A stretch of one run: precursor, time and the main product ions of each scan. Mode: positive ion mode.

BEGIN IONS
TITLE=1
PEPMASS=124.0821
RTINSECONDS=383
123.0927 7
124.0343 16
124.0874 100
END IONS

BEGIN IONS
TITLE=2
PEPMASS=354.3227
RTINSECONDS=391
103.0770 11
131.0889 15
149.0999 10
184.0764 10
195.0954 14
205.0803 13
211.0416 4
235.0836 9
239.1260 8
243.9946 6
245.2170 5
252.1523 9
259.0693 10
262.2268 8
263.2431 8
264.2708 12
297.1032 9
309.2228 13
313.2906 19
331.3004 100
332.1749 2
332.3098 8
338.3412 11
349.3114 14
END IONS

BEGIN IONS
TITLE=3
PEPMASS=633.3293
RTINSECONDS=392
147.1044 4
163.0747 6
199.1354 3
233.0660 3
237.0681 3
237.1685 3
245.1170 3
251.1741 2
257.0197 3
258.0379 5
265.1534 3
310.1383 4
321.2145 3
322.1183 6
371.2399 3
385.2694 3
389.0697 3
405.2791 4
461.3059 3
465.2228 4
465.3133 5
513.3627 11
614.3767 4
616.3966 2
617.3033 2
630.3050 5
631.2983 4
633.3219 100
END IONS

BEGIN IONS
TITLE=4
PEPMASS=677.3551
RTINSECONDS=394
107.0868 5
117.0909 4
161.1371 7
167.1130 8
189.1122 9
239.0894 10
244.1844 4
269.2270 3
329.2306 4
389.2425 9
439.3506 4
455.3727 4
461.1731 5
463.2623 3
479.2493 6
557.3994 16
558.3826 5
558.4205 4
575.4390 5
581.1287 5
597.4642 4
619.2078 5
631.3685 3
636.1716 4
639.4076 5
657.4310 4
675.4407 6
677.3502 100
END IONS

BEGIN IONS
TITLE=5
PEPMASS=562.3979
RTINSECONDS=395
109.1004 5
133.0856 4
166.0680 5
237.1160 5
243.1613 6
243.9317 7
293.2044 4
321.2396 3
331.2738 5
372.1750 3
383.1975 4
401.2107 5
458.3244 2
483.3258 3
485.0570 2
507.3923 4
512.3087 2
559.2017 2
559.9465 1
562.4000 100
END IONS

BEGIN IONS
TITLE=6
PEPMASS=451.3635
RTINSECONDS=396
89.0643 24
97.1002 14
133.0870 100
177.1082 45
199.1386 10
207.0632 7
207.1387 15
213.2201 23
217.1258 15
235.1688 17
256.1604 11
257.2595 16
258.2493 15
261.2198 15
274.1935 7
283.1765 93
301.2744 12
302.2732 15
309.1910 15
343.1912 15
355.1833 11
367.2943 17
369.3029 21
427.3608 12
431.3083 18
445.0826 13
449.2553 16
451.3688 60
END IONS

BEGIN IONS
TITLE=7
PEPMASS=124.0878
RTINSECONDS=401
123.0921 3
123.1252 6
124.0353 18
124.0869 100
END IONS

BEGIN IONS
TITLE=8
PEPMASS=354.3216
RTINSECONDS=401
101.0403 7
122.0717 10
167.1024 9
184.0776 17
236.2469 9
238.1210 9
251.0231 9
261.1630 3
264.0472 3
264.2529 3
294.2943 9
313.2932 30
314.2975 14
320.2198 9
331.3044 94
332.3055 45
333.1224 9
333.3044 16
333.8464 10
334.1420 7
349.3129 23
350.3132 7
352.2400 3
352.2611 7
354.3167 100
END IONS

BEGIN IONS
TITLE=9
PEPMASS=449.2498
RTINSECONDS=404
203.1524 7
209.0695 7
348.2378 2
351.2866 6
369.2975 100
370.3047 29
371.3069 6
390.9033 4
412.3145 2
433.3044 4
447.3067 7
END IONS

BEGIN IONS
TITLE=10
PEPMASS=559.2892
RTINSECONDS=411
97.0678 5
191.1842 6
283.1866 4
291.1630 4
302.1961 6
333.1848 4
344.1672 3
351.1431 7
355.0356 8
356.2539 4
358.9742 3
415.0169 5
415.2502 5
426.2326 1
439.3443 6
440.3466 3
441.3384 5
454.1923 5
457.8103 4
479.4055 6
480.3783 4
480.4100 7
496.3363 3
524.3793 4
557.3608 4
557.5110 3
559.2863 100
END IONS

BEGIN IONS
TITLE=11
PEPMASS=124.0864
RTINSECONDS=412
83.0568 8
124.0860 100
END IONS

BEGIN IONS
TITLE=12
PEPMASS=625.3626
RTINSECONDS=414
163.0828 3
169.1053 3
175.0749 3
193.1595 2
204.9704 4
227.9469 3
248.9215 3
267.9482 6
283.2589 3
287.9356 3
292.9275 3
327.9607 2
331.9565 4
350.9675 3
373.9611 3
395.9611 3
415.9764 3
441.2773 3
455.9813 3
475.9977 3
477.9982 3
539.9990 5
545.4026 100
546.4061 23
547.4167 8
559.0237 4
622.0303 45
623.0332 36
END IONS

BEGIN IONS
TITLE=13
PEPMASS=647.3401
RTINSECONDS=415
99.0826 1
134.1181 2
173.0096 1
193.0433 1
207.1172 1
239.0829 5
241.0653 1
241.1588 1
243.1238 1
244.1220 1
265.0989 1
269.1200 1
281.0962 1
283.1124 3
347.2593 1
461.2733 1
471.3354 1
527.3965 11
528.3997 2
529.3941 1
543.3933 2
560.2979 1
567.4444 5
568.4428 1
609.3881 1
645.3958 1
645.4531 1
647.3384 100
END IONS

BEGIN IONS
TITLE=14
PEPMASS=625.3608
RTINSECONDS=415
169.0277 3
218.9530 3
225.9281 3
229.9180 4
231.1662 3
237.2189 3
245.9333 3
247.9326 4
248.9243 4
265.9467 3
269.9344 4
283.2713 3
291.9484 5
292.9381 3
332.9256 3
393.9720 4
395.9698 3
414.9882 3
415.9644 3
458.0018 3
477.9935 4
539.9959 8
541.0045 3
545.3999 100
546.4034 18
622.0275 56
623.0275 38
623.4269 3
END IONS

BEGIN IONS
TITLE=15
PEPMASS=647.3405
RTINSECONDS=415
130.0752 1
131.9736 1
175.1081 1
185.0795 2
192.0076 1
201.1602 1
235.1592 1
239.0868 1
239.2419 2
242.1775 2
280.2259 1
284.1209 1
285.1406 1
293.2154 1
295.1396 1
309.1321 3
325.2461 1
368.2982 1
527.3920 11
528.4040 3
530.3929 1
533.3499 1
537.3972 1
543.3854 2
567.4442 6
568.4554 1
644.0083 3
647.3419 100
END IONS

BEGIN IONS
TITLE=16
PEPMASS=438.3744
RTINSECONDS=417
99.0410 15
119.0436 5
177.1199 10
195.1238 16
239.1469 12
259.0852 18
279.1868 16
285.1058 15
297.2540 13
394.0311 12
405.3003 15
421.3511 100
421.7574 3
422.3561 15
423.3566 10
434.2223 10
438.3680 30
END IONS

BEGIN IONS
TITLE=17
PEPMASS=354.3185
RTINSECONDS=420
85.1043 6
101.0741 6
117.0719 6
136.1138 7
146.1027 5
147.0881 9
169.2023 5
193.1686 8
209.1919 5
219.1754 5
230.1463 4
231.2040 5
239.1008 4
253.2903 5
285.2567 5
293.1457 6
301.2604 8
313.2889 15
314.2963 4
322.3004 5
331.3004 100
332.3050 16
333.3154 6
335.2926 4
349.3010 6
350.2976 5
350.3300 10
352.3180 8
END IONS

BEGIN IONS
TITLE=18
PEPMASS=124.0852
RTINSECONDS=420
123.0893 4
124.0361 22
124.0870 100
124.4398 3
END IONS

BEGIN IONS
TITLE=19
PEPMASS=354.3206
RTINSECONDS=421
77.0063 10
139.0795 11
147.0810 8
173.1443 13
175.1315 14
179.8605 4
181.1945 9
195.1442 14
219.1863 6
239.1650 19
242.1953 10
257.0569 4
257.2245 9
263.2426 8
265.2594 12
285.2538 12
293.3064 12
313.2882 21
315.2915 10
331.2993 100
331.6908 3
332.3087 49
349.3016 12
349.3354 11
352.3205 10
END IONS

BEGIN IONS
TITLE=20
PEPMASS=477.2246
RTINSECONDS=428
171.1734 9
175.0164 10
197.1527 7
239.0904 3
251.0503 22
252.0429 8
265.1017 8
270.0855 3
279.0699 14
280.0582 7
280.8201 6
283.1764 11
307.1163 17
315.2162 12
325.1974 4
363.1718 20
383.3144 5
389.1823 10
417.2892 7
419.2341 13
419.2659 7
419.4551 4
420.2347 8
442.9352 7
464.2685 7
475.3100 16
475.3445 6
477.2198 100
END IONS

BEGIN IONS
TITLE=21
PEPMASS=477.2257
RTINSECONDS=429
127.1511 7
204.1861 3
211.1255 7
233.1653 6
247.0709 5
251.0414 12
252.0419 5
259.1375 6
279.0581 15
280.0719 5
283.1670 4
293.0976 4
307.1133 13
323.1678 5
332.2964 3
353.2708 8
363.1766 24
364.1685 5
383.3081 13
412.3682 3
416.1131 4
419.2364 13
420.2363 11
421.3426 5
423.3655 3
426.3613 3
475.2909 14
477.2259 100
END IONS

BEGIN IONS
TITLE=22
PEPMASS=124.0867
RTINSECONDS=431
124.0385 56
124.0866 100
124.1573 4
END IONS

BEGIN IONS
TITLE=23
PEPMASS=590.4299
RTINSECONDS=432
107.0718 4
143.1080 3
173.0796 5
175.0724 3
189.1659 3
229.1250 4
239.0901 3
291.1549 4
312.3011 3
323.2347 3
350.1945 3
370.1724 6
383.3069 3
394.4049 3
411.3624 52
412.3752 12
413.3653 4
426.3366 3
429.3748 3
445.2838 3
451.3106 3
461.7420 3
474.3080 3
535.4133 3
555.2637 3
575.4286 3
586.6853 3
590.4325 100
END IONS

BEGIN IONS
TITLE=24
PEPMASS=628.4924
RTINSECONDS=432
90.0639 17
111.0727 9
113.1311 10
133.0832 9
177.1066 9
203.1084 9
213.2198 9
241.2477 9
255.2204 9
263.1833 10
274.1526 10
277.1465 10
283.1163 10
283.1780 10
309.1978 13
314.1317 10
345.2429 10
415.2389 10
434.3197 10
469.3588 8
495.3669 11
598.4424 12
611.4218 11
611.4761 45
612.4912 13
625.0319 12
625.4503 10
628.4987 100
END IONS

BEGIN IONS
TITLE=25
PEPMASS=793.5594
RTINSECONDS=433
101.0705 3
112.1184 2
115.1157 3
167.1018 2
184.0710 8
189.1192 3
248.8328 3
299.1836 2
321.2366 2
331.2472 2
353.1952 2
391.2639 2
437.3229 2
465.1578 2
503.3324 2
529.2857 2
574.2387 2
603.3964 2
611.4166 3
621.4237 2
662.9678 3
681.4239 2
728.3677 3
786.5167 2
789.6141 2
790.5110 4
790.5933 2
793.5632 100
END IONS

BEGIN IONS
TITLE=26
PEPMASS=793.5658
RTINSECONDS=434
115.0718 2
164.9185 2
173.1615 3
177.1088 2
184.0748 7
185.0916 3
189.1064 2
261.1377 2
266.8495 1
291.2667 2
307.1567 1
401.2887 2
447.2386 2
453.1955 1
503.3352 1
601.5182 2
603.3059 1
622.4203 2
717.5076 2
737.8877 2
752.0077 2
757.5174 1
771.9791 2
777.5374 2
789.6069 3
790.6525 1
791.4957 2
793.5609 100
END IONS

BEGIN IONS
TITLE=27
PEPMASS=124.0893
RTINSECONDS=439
123.0900 7
123.1189 9
124.0370 25
124.0853 100
END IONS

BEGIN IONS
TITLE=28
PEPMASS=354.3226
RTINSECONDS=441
89.0404 4
95.0139 4
99.0611 5
117.0712 3
129.0717 4
131.0832 4
135.0913 5
147.0863 7
147.1260 3
165.1595 5
197.1825 4
220.1817 4
230.1411 3
234.0755 4
251.2742 3
264.2057 3
279.2084 3
285.2673 4
301.2832 5
310.3086 4
313.2896 24
314.2976 14
325.2187 3
331.3011 93
332.3055 27
333.3085 10
349.3208 4
354.3202 100
END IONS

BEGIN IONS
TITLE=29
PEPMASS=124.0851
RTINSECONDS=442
107.0543 1
124.0870 100
END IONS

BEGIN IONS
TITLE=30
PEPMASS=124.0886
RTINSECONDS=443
108.0459 6
124.0870 100
END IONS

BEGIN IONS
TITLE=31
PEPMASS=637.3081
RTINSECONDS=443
123.1217 11
125.0785 9
136.0506 10
189.0881 7
193.0214 11
193.1326 10
229.2162 13
239.0411 19
260.9903 11
273.2438 11
337.0225 67
343.2784 8
393.0847 61
394.0758 12
429.2229 13
432.2978 7
433.3051 11
469.0945 12
469.1313 13
507.3111 8
525.1664 47
526.1689 13
527.1673 10
572.3954 7
581.2347 100
582.2404 22
583.2493 7
619.4380 7
END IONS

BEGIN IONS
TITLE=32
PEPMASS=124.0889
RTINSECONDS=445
123.0945 1
124.0385 19
124.0873 100
124.1602 1
END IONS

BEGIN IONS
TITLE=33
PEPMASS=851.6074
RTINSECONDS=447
173.1534 1
175.1654 1
184.0683 1
244.1687 1
279.2342 1
289.9962 1
291.2467 1
292.2440 1
323.2788 1
339.9511 1
359.9559 1
431.9589 1
495.3615 1
519.3924 1
563.9669 1
675.9970 2
679.4641 1
733.5405 1
808.0054 12
809.0024 3
809.9994 1
847.6688 3
848.6692 3
848.7247 1
849.5579 2
849.6774 1
850.0589 7
851.6157 100
END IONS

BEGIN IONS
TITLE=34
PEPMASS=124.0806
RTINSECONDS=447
123.0911 6
124.0347 10
124.0871 100
END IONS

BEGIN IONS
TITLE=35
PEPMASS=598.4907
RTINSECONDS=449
89.0622 16
119.0789 8
133.0917 16
138.1354 12
151.0761 9
153.1528 6
169.1069 9
177.1153 17
207.1031 7
233.1330 10
266.1474 8
283.1941 6
321.3215 7
344.3290 7
345.3064 8
366.2785 6
371.2255 12
399.2877 6
423.3118 6
427.3443 9
478.8862 7
479.4263 9
554.3337 9
579.4554 8
581.4579 50
582.4647 23
596.3868 8
598.4940 100
END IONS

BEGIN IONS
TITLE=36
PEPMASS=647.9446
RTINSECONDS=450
95.0530 11
131.0709 10
133.0854 72
135.1043 8
159.1027 8
161.1201 8
166.0927 23
177.1124 40
178.1180 10
199.1372 10
219.1227 12
221.1439 31
289.1642 8
313.3205 9
333.1881 16
339.7241 8
349.2032 8
371.2340 10
377.2162 24
419.2313 8
421.2633 13
429.2828 10
441.3154 17
485.3578 11
640.4319 11
645.4667 12
645.9573 18
647.9409 100
END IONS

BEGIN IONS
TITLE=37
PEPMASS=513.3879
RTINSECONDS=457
89.0642 27
101.0654 14
111.1165 37
117.0907 23
125.0621 11
133.0868 100
135.0995 13
135.1186 12
155.1847 16
166.0913 12
177.1184 34
195.0967 14
217.0382 15
221.1360 12
232.1318 19
265.1703 13
269.2721 22
288.1564 17
313.3185 20
375.1972 12
377.2088 16
393.2486 13
395.2305 13
422.2193 11
481.2628 14
504.3097 13
504.8645 23
507.3533 24
END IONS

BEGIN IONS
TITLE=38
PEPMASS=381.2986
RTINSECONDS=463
140.0377 14
241.2550 15
255.0473 11
321.1393 9
323.2127 9
379.3174 7
381.2937 100
END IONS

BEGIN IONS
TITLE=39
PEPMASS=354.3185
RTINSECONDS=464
95.0172 8
99.0615 7
111.0625 5
113.0830 4
131.0904 8
133.0675 6
135.1134 5
139.1469 4
145.0678 6
149.0983 13
201.0842 4
237.1265 4
253.2794 5
253.3040 5
285.8145 2
313.2969 10
314.3023 4
316.2907 4
331.3023 100
332.3140 11
333.3110 5
349.3155 10
350.3199 6
352.1721 5
354.3199 90
END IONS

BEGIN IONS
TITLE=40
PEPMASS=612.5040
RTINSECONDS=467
87.0784 8
111.1135 7
117.0935 8
133.0834 13
134.0919 15
159.0977 8
169.1599 9
173.0864 10
185.0936 11
190.0952 10
203.1611 9
225.2736 7
247.1358 10
289.2495 7
312.2281 7
313.2988 17
357.3523 7
377.3247 8
415.1880 9
421.3418 11
424.3597 8
455.3553 8
470.4649 9
549.3265 8
573.2448 7
595.4798 25
596.5107 9
612.4976 100
END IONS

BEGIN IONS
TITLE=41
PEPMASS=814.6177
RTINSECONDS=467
90.0625 9
93.0708 10
131.0686 10
133.0881 19
139.0745 10
177.1174 8
179.1132 7
184.0715 100
185.0760 17
186.0916 8
265.1399 11
265.1647 10
268.1750 8
275.2223 8
305.1461 7
309.1935 6
309.2715 8
311.2126 8
349.1792 10
361.2776 7
500.2167 9
542.3181 6
630.5459 7
797.5800 10
810.6091 9
811.5323 7
811.5981 24
812.5807 14
END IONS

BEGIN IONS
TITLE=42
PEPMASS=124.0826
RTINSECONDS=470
120.9078 100
END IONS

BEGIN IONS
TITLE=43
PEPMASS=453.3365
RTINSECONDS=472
127.0670 14
173.0962 16
197.1177 10
338.1609 4
386.2376 9
411.2904 14
423.3386 14
436.2495 11
451.1990 5
451.3469 8
451.3957 9
453.3316 100
END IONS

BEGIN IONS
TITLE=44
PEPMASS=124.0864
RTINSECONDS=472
123.0931 3
124.0389 11
124.0858 100
124.1776 1
END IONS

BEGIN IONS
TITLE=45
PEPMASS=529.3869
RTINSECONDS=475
103.0518 49
123.1152 31
124.0758 33
133.0815 50
150.1397 40
161.1313 72
175.1480 46
177.1114 52
189.1598 100
201.1742 47
207.1699 47
213.1574 42
219.2061 31
230.2199 34
250.1852 36
271.1393 32
281.2217 41
309.1406 51
309.1790 46
319.2211 54
335.3344 35
382.9974 53
409.3399 34
410.3519 48
452.3578 46
465.2654 32
477.2437 50
527.3521 39
END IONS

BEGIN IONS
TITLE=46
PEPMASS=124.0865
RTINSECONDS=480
123.0939 12
124.0370 3
124.0869 100
END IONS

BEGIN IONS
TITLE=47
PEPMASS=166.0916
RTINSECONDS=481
124.0863 100
148.0812 25
END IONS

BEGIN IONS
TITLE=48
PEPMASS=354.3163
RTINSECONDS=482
111.0606 4
113.0774 6
125.1309 4
129.0680 3
131.0863 9
140.0778 5
147.0804 12
219.1787 3
223.0601 4
225.2068 5
241.1948 3
253.1267 3
273.2450 7
285.2571 3
295.2807 4
303.2581 2
308.1955 5
313.2911 18
314.2987 3
331.3006 100
332.3057 18
333.3016 5
340.2564 3
349.3244 8
349.3842 5
350.2951 4
350.3337 4
354.3160 84
END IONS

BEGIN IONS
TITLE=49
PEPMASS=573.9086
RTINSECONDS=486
81.0682 22
85.1048 21
89.0595 47
113.1354 24
127.1459 27
133.0854 100
134.0887 39
146.0636 24
155.1001 27
155.1819 29
166.0913 23
175.0916 27
177.1133 66
178.1151 29
199.0916 27
210.1140 25
233.1805 22
286.1652 22
326.2083 21
332.1721 22
342.3489 28
377.2181 34
481.2574 23
500.3666 27
565.9001 47
569.3158 34
571.1269 22
571.4398 32
END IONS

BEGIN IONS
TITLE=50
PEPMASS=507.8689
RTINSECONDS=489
85.0992 32
89.0599 38
95.0440 35
111.1150 29
113.1357 24
133.0850 100
167.0656 24
177.1109 83
221.1427 69
232.1308 56
243.1522 28
254.1431 29
265.1632 30
283.1849 43
289.1733 24
297.3122 34
323.1479 27
362.7181 25
380.2835 54
419.2214 30
437.2370 36
439.2520 29
463.2391 27
481.2674 67
499.3563 47
499.8611 27
503.3056 29
505.3612 31
END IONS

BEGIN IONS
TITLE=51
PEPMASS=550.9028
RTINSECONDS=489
101.0706 8
115.1109 52
116.1158 15
117.0882 11
124.0817 9
173.1541 100
174.1615 12
175.1306 10
185.1323 17
196.1443 8
214.1550 20
231.1942 27
232.1983 13
233.1720 10
249.2045 23
255.1669 8
289.2347 10
331.2158 10
371.2393 11
387.2890 8
423.3432 10
429.2673 7
485.3307 7
504.3542 7
542.4009 8
542.8972 15
543.3848 10
548.3675 8
END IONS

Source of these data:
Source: Homo sapiens
MS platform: maXis
Preparation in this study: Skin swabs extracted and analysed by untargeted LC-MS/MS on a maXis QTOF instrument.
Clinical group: healthy
Material: skin swab
Title: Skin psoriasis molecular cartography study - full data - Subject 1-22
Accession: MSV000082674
